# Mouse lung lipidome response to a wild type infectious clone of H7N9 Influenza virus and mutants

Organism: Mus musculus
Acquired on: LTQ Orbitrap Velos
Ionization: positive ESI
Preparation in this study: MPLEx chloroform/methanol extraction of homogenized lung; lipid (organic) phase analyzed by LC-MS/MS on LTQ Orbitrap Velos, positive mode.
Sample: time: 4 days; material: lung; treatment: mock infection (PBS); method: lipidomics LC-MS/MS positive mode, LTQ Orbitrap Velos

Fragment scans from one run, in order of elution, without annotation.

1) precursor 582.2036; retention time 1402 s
{"ions": [[223.0031, 4], [355.1608, 5], [371.0427, 100], [441.4019, 3], [447.0210, 3], [519.2082, 18], [525.2175, 4], [526.2049, 14], [537.3258, 7], [564.3481, 8], [565.4755, 4]]}

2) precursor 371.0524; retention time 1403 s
{"ions": [[129.0715, 9], [146.9565, 10], [160.9719, 4], [194.9952, 26], [241.1229, 10], [259.1186, 30], [286.9500, 3], [295.0102, 13], [310.7924, 14], [328.9876, 100], [352.3049, 5], [353.0795, 33], [354.1985, 4], [355.0544, 98]]}

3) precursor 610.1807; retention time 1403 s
{"ions": [[149.0440, 16], [167.0545, 3], [184.0722, 7], [221.0830, 29], [239.0934, 13], [266.9968, 5], [281.0497, 15], [285.0080, 31], [299.0602, 18], [344.9734, 4], [355.0679, 100], [400.9827, 12], [415.0341, 9], [418.9924, 6]]}

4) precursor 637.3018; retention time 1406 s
{"ions": [[147.1161, 6], [165.0302, 50], [184.0722, 3], [229.0976, 6], [239.0818, 6], [241.0611, 17], [297.1237, 27], [337.0221, 13], [353.1859, 100], [393.0844, 13], [469.1122, 4], [525.1603, 11], [525.2241, 20], [581.2119, 9], [581.2859, 31]]}

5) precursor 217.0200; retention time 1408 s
{"ions": [[119.0421, 6], [129.1483, 5], [133.0565, 8], [135.0916, 4], [147.0583, 8], [155.0624, 83], [157.1526, 66], [158.0944, 13], [159.0952, 5], [161.0924, 8], [171.0842, 7], [173.0471, 83], [175.1695, 7], [175.9937, 55], [185.1762, 12], [189.1880, 3], [199.1369, 100], [200.1156, 18], [208.1765, 4]]}

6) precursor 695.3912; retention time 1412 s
{"ions": [[138.1246, 3], [167.1856, 4], [167.9970, 4], [184.0723, 20], [331.3388, 4], [353.1872, 16], [363.8489, 3], [525.2122, 5], [551.9990, 4], [581.2769, 31], [625.6763, 4], [637.3377, 100], [695.3937, 10]]}

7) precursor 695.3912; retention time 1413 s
{"ions": [[510.5703, 6], [571.6099, 3], [637.3770, 100], [638.0707, 3], [677.5775, 8]]}

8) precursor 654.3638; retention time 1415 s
{"ions": [[364.3046, 4], [397.2373, 6], [398.3024, 4], [468.4601, 4], [469.3697, 18], [513.5676, 4], [550.8177, 5], [555.2272, 5], [556.4177, 5], [567.2903, 4], [573.5901, 4], [590.8972, 3], [591.5621, 22], [594.4993, 4], [596.4597, 5], [598.3644, 6], [609.3394, 8], [610.5566, 5], [611.5156, 4], [636.4303, 17], [637.3579, 100], [638.6638, 5]]}

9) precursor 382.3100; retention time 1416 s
{"ions": [[103.0456, 100], [119.0783, 3], [175.0380, 41], [220.2703, 4], [268.2878, 3], [270.2886, 3], [283.2018, 4], [322.3720, 13], [324.2795, 5], [326.3347, 5], [337.1317, 48], [339.0552, 5], [341.2182, 5], [347.3596, 11], [352.2374, 6], [364.3184, 68], [365.3866, 17]]}

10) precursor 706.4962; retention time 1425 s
{"ions": [[184.0450, 100], [521.4467, 8], [565.5187, 6], [643.7522, 5], [648.5841, 31], [661.4015, 4], [662.6248, 12], [674.5555, 3], [688.5000, 22]]}

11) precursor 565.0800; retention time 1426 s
{"ions": [[173.0681, 4], [183.9688, 6], [195.0175, 3], [309.1608, 4], [371.1353, 67], [392.4439, 39], [393.3406, 100], [450.2470, 4], [502.5241, 5], [505.4228, 14], [507.3903, 5], [509.2265, 4], [520.4822, 6], [546.5296, 23], [547.4935, 50], [548.5238, 14]]}

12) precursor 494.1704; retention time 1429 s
{"ions": [[123.0060, 5], [157.1081, 5], [184.0951, 8], [289.1844, 5], [293.2212, 8], [305.1558, 7], [307.1922, 7], [308.3524, 5], [420.3663, 5], [431.2729, 35], [432.4535, 6], [434.2372, 16], [436.3838, 8], [439.3837, 5], [445.2389, 14], [449.2809, 100], [449.9856, 6], [458.4625, 6], [459.4640, 5], [475.3185, 28], [476.4007, 77], [477.4217, 19]]}
